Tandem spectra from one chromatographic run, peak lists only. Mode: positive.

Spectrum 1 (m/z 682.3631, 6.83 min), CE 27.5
89.0596 5
133.0858 4
184.0742 3
393.0844 5
525.1779 28
581.2412 100
637.3054 34

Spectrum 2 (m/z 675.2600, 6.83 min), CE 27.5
64.9247 11
89.0598 16
104.1068 26
184.0736 100
675.2590 54

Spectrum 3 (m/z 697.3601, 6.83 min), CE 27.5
60.0810 10
337.0227 6
393.0854 11
469.1178 5
525.1790 38
581.2418 100
637.3037 25

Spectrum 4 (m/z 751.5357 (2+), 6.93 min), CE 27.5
59.0495 37
83.9869 3
87.0441 100
91.8076 4
91.8124 5
117.0907 22
131.7039 3
175.1326 7
184.0729 13
203.1275 6
306.2920 3
346.4210 3
532.8238 3

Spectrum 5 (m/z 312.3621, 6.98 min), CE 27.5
57.0701 1
69.0702 1
71.0853 1
81.0696 1
83.0851 1
95.0852 1
107.0770 1
109.1007 1
149.0231 1
169.1215 1
170.1259 1
225.9686 1
280.2339 1
299.6931 1
312.3616 100

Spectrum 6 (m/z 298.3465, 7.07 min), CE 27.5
136.0615 1
298.3463 100

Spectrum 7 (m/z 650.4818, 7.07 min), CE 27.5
89.0596 3
184.0732 100
307.2629 20
552.3895 5

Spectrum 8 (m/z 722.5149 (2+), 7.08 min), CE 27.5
59.0494 37
87.0440 100
91.8110 3
117.0908 14
175.1322 4
184.0728 24
203.1271 4
221.1392 3
431.4681 3
695.6237 3
1103.0721 3

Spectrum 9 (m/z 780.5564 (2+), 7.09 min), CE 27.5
57.0338 6
59.0495 46
87.0441 100
91.8117 4
104.1070 3
104.6124 3
117.0907 17
133.0859 3
175.1328 6
178.9574 3
184.0735 6
285.9250 3
801.8752 4
1036.6494 4

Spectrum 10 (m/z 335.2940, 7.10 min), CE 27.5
52.0782 38
57.0703 50
67.0545 72
69.0697 48
71.0585 44
71.0856 82
77.9286 36
81.0698 74
83.0857 46
89.0596 92
95.0855 100
107.0699 99
110.0330 39
123.1166 52

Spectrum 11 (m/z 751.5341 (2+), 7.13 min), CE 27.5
59.0494 35
87.0440 100
94.2224 3
99.0804 4
104.1071 3
117.0911 21
175.1327 6
184.0732 18
202.2659 3
223.7470 3
321.4815 3
979.7518 3

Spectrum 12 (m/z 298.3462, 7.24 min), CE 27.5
57.0702 1
298.3461 100

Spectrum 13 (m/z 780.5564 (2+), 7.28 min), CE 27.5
57.0337 4
59.0494 41
87.0440 100
91.8114 4
117.0910 18
175.1321 4
184.0732 39

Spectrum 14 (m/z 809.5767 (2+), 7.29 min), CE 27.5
57.0337 4
59.0495 47
67.3633 3
87.0440 100
89.0599 4
91.8075 6
91.8127 6
104.1062 4
117.0908 20
140.5249 3
152.0687 3
153.3897 3
175.1331 5
184.0732 28
186.3912 4
186.4083 4
203.1273 4
732.8792 4

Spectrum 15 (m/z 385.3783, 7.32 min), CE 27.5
324.3254 100
385.3783 6

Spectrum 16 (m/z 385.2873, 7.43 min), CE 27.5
324.3252 100

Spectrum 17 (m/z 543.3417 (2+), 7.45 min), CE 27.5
86.0963 7
104.1068 100
105.1102 3
240.0986 3
341.3033 5
506.3608 10
513.8057 7
514.3102 5
543.3429 8

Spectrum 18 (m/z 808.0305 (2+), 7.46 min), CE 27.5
86.0963 11
104.1068 100
105.1102 5
146.9813 6
184.0729 8
487.2787 57
488.2826 15
546.3521 40
547.3555 12

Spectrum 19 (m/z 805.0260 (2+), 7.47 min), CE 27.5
86.0964 6
104.1068 100
105.1102 5
184.0732 4
506.3596 4
543.3436 7
543.8457 4

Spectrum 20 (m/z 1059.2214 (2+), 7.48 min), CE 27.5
86.0963 8
91.8105 4
104.1069 100
105.1103 4
184.0732 28
487.2785 15
506.3575 5
524.3709 26
525.3760 6
546.3525 14
547.3578 3

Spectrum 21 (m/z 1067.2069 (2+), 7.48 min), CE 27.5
86.0963 6
104.1068 100
105.1100 4
543.3425 5

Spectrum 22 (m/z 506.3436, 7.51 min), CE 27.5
57.0702 4
71.0855 4
85.1010 3
86.0963 100
95.0854 4
124.9996 15
163.0152 26
181.0256 9
184.0731 6
311.2944 3
447.2858 44

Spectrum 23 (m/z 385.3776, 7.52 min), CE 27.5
324.3252 100
385.3784 5

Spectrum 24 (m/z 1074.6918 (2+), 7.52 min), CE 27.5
86.0964 9
91.8086 3
104.1068 100
105.1102 7
184.0731 59
378.9872 3
506.3601 7
507.3627 3
524.3704 38
525.3735 13
550.3867 17
551.3910 11

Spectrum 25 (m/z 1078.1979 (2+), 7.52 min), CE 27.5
86.0963 7
91.8071 3
91.8130 3
104.1068 100
184.0729 18
487.2812 12
503.2535 12
524.3705 8
546.3497 14
562.3242 14

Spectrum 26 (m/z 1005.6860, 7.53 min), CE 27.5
86.0964 4
104.1068 100
184.0731 97
506.3600 19
524.3702 68

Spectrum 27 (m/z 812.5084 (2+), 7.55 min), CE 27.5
86.0963 11
91.8125 9
104.1068 100
184.0731 64
378.9864 9
506.3573 14
524.3707 25
525.3737 3

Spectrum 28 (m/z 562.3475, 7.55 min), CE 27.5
86.0963 18
104.1068 100
503.2527 14

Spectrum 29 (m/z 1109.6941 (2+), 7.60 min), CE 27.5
57.1015 3
59.3498 3
86.0965 5
91.8085 11
91.8136 4
104.1069 100
104.7503 4
105.1103 5
156.4828 4
266.2469 4
487.2784 22
488.2872 5
537.8643 4
546.3548 16
699.4105 4
876.7266 4
1549.6102 5
2151.0896 6

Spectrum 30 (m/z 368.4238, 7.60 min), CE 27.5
60.0805 2
69.0697 2
101.0597 3
146.8423 2
168.9163 1
256.2050 2
327.0786 2
368.4242 100

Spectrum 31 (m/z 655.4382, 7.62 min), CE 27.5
104.1068 100
184.0731 82
506.3559 16
524.3708 64
526.1818 4
581.2366 3
582.2457 26
638.3073 4

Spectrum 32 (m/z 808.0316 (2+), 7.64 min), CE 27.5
86.0962 9
91.8079 5
104.1068 100
184.0733 19
487.2783 61
488.2781 10
546.3524 40
547.3548 8

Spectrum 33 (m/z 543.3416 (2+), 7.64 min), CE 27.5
86.0962 9
104.1068 100
240.0991 3
341.3055 5
506.3598 10
513.8024 7
543.3442 10

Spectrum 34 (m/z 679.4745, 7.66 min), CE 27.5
104.1069 54
184.0731 100
185.0765 8
506.3597 14
524.3699 33

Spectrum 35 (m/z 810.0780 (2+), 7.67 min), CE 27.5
57.0338 3
59.0494 41
87.0440 100
88.0472 3
91.8076 3
97.4166 3
99.0802 3
104.1069 27
115.0747 3
117.0907 20
175.1330 3
184.0731 22
189.7311 3
203.1276 4
309.2778 3
761.0521 3

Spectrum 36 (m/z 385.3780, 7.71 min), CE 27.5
324.3254 100
385.3787 6

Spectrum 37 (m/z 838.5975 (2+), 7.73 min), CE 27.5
59.0495 35
87.0440 100
104.1068 10
117.0906 18
175.1337 4
184.0731 61
203.1276 3

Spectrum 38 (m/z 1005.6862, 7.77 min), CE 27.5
104.1068 100
184.0730 99
506.3595 21
524.3701 83

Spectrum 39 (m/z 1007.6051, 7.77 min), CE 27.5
104.1067 34
167.9795 13
184.0729 35
185.0762 5
461.2639 7
465.2344 66
524.3701 9
525.3748 13
526.2877 100
526.3701 5

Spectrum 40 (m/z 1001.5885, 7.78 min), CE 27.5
81.9067 6
225.8827 9
341.3040 38
459.2249 8
461.2641 11
477.2344 69
520.2774 100
557.1923 13
600.2399 13
613.2187 57
837.4232 9
879.4744 36
897.4849 17

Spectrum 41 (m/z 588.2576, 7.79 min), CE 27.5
104.1067 21
146.9810 10
247.9619 4
258.1151 5
350.1634 3
425.3238 4
468.2135 17
505.2257 3
527.2047 100

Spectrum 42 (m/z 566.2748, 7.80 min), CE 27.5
86.0965 3
184.0731 100
425.3239 5
459.2145 4
477.2282 33
495.2390 5
520.2702 9

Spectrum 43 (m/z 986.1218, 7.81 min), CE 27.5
341.3042 6
443.2524 21
444.2560 4
461.2628 100
462.2662 16
504.3050 44
505.3083 9

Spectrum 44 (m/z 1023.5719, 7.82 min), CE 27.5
202.0275 5
461.2627 21
481.2071 26
542.2608 100
604.2089 28
901.4601 20

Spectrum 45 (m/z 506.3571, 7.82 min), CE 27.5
85.0285 3
86.0965 5
120.9658 6
195.0030 4
295.2630 3
341.3042 4
343.3105 16
444.2568 3
445.2581 17
462.2664 19
463.2689 100

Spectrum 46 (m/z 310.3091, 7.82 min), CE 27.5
50.9349 2
60.0525 2
92.0185 2
97.8838 2
136.0617 3
191.0183 4
263.0430 2
310.3097 100

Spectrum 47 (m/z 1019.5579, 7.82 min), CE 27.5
104.1069 14
184.0733 10
215.9557 15
271.9819 100
304.8958 7
316.6753 7
341.3035 54
353.2149 7
461.2640 11
538.2436 55
694.9473 7
887.5092 7

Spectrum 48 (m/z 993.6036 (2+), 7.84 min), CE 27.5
53.8897 8
63.4279 8
76.6182 8
91.8102 19
109.9801 10
213.7821 10
264.2789 10
270.0581 10
341.3037 21
351.4906 9
419.0858 9
443.2553 19
461.2637 100
485.0686 10
504.3054 66
955.5715 13
1454.7708 12

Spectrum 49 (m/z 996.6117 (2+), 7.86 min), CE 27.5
77.8523 5
82.0575 6
91.8078 7
94.0090 5
171.5849 7
266.0515 6
333.0033 6
341.3053 12
443.2528 14
461.2608 90
465.2326 14
485.2112 6
504.3039 68
526.2880 100
779.2451 7
827.0838 8
1300.7720 8
1507.2957 9

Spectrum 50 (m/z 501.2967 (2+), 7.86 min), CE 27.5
57.7939 6
59.1399 7
61.9715 6
62.0603 100
88.1119 7
91.8105 9
102.1278 11
104.8567 7
109.5117 7
197.6537 9
210.1949 8
314.3416 31
477.2274 34
557.1964 14
613.2183 30
879.4766 17
897.4915 9
934.2021 9

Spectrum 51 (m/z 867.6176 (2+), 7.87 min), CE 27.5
59.0495 39
87.0440 100
94.8958 3
100.1380 3
115.0755 3
117.0906 16
181.2193 3
184.0728 19
1430.5170 5

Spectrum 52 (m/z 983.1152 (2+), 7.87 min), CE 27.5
52.3965 13
61.5511 13
122.3522 13
127.9878 14
184.0729 15
207.3834 15
229.8099 14
236.0351 14
238.4090 14
307.4082 15
341.3034 100
342.3069 20
398.7229 15
410.8980 17
447.9713 16
565.6322 16
879.4810 27
1223.4661 17

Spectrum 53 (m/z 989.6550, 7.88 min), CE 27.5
62.0603 43
133.1729 6
310.3086 8
341.3048 100
367.3195 84
894.9493 8

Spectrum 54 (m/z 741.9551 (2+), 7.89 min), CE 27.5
89.0597 39
91.8111 4
133.0857 24
134.0891 3
177.1118 4
184.0725 7
309.2781 100
310.2814 94
311.2849 10
341.3053 16

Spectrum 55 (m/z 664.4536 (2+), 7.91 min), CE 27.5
184.0731 100
664.4528 4

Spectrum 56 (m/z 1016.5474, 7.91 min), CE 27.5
53.0614 20
58.0334 21
251.2133 24
261.7933 24
294.8225 22
299.1795 24
306.1258 28
317.9454 100
330.9270 29
344.2578 26
348.9424 27
461.2653 34
541.0168 30
542.5593 30
939.7795 25

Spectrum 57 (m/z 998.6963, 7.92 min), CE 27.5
184.0735 9
215.1270 67
244.0401 7
259.1537 8
307.0252 7
309.2784 100
551.9892 8
643.0309 8

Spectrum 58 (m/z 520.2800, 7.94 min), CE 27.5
89.0596 4
104.1069 25
131.0340 3
133.0853 3
161.9709 9
179.9822 3
184.0731 100
309.2773 5
373.2087 4
459.2197 4
477.2364 45
520.2788 17

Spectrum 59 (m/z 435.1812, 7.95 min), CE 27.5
120.0305 4
121.1492 5
198.1410 5
263.1678 5
367.1927 52
393.2961 8
435.1827 100

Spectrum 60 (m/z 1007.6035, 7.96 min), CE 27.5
104.1069 10
167.9795 13
184.0733 10
461.2624 4
465.2345 64
526.2876 100
606.9521 3

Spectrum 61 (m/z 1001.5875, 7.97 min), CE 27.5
341.3036 54
375.1556 45
454.4835 51
613.2211 100
732.8444 47
879.4698 67

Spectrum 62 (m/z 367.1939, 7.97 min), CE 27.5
85.8833 2
196.7631 2
197.0610 3
294.3570 2
313.1418 2
367.1939 100

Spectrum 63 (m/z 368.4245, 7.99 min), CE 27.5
61.8934 1
70.9541 1
101.0597 2
219.1446 1
278.1127 1
327.0754 1
368.4245 100

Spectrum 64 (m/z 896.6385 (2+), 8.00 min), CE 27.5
59.0495 42
87.0440 100
91.8123 5
101.0961 4
104.1068 7
117.0909 8
155.0704 5
184.0730 16
201.1116 14
222.4776 4
274.0835 4
309.2781 20
387.1711 4
511.9448 4
605.8997 5
1061.9073 4
1346.4984 5
1494.9565 5

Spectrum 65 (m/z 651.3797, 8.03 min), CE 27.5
89.0595 4
133.0855 4
159.0579 5
183.0410 11
184.0729 17
184.0963 11
243.1148 5
261.1259 66
283.0172 3
309.2779 66
359.1019 9
465.2327 4
553.4031 100

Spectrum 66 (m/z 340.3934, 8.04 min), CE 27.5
60.0811 1
340.3930 100

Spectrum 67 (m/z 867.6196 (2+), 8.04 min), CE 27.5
59.0495 26
71.0616 3
87.0440 100
91.8126 4
99.0799 5
103.3178 3
115.0760 4
117.0908 21
151.6676 3
163.7117 4
175.1320 5
203.1272 4
217.3384 4
468.0747 4
671.1054 5
729.8817 4
1004.6136 4
1450.9521 6

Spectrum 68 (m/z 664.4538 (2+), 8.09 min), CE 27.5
184.0731 100
664.4529 5

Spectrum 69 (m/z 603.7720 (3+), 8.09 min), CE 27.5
57.0338 5
59.0494 42
69.9440 4
87.0440 100
101.6188 4
104.1068 5
113.0305 4
117.0909 20
175.1325 9
185.0805 5
207.1009 4
250.1780 7
263.1629 6
441.3164 5
487.2800 6
546.3544 5
957.1689 4
1613.0585 5

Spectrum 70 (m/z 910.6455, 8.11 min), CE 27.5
59.0495 5
89.1002 3
104.1068 5
197.1178 4
215.1274 59
259.1534 14
309.2781 100
466.0612 4

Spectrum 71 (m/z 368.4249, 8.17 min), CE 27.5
69.0699 1
101.0595 2
106.9367 1
107.9667 1
180.9047 1
214.0442 2
271.7582 1
368.4244 100

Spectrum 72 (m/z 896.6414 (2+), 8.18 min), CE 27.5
59.0494 43
74.1149 3
87.0440 100
91.8106 3
99.0798 4
104.1069 5
108.8780 4
117.0909 22
125.1545 4
184.0732 12
203.1274 7
220.2937 3
225.6043 4
287.7427 4
688.4059 4
722.3464 4
1117.0157 4

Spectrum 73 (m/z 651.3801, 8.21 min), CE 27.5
159.0585 9
175.0533 5
183.0413 10
184.0962 13
243.1151 6
261.1263 83
309.2775 11
359.1020 10
553.4021 100

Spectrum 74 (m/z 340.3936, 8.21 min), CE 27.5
60.0811 1
85.0949 1
91.8097 1
340.3931 100

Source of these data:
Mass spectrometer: Thermo Q Exactive Orbitrap
Run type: pooled QC
Method: positive mode
Sample: sample source: Heart; chromatography: Reversed phase; Imtakt Cadenza CD-C18 (150 x 2.1mm, 3um); treatment: Control Diet; genotype: CHCHD10 S55L Het
Dataset: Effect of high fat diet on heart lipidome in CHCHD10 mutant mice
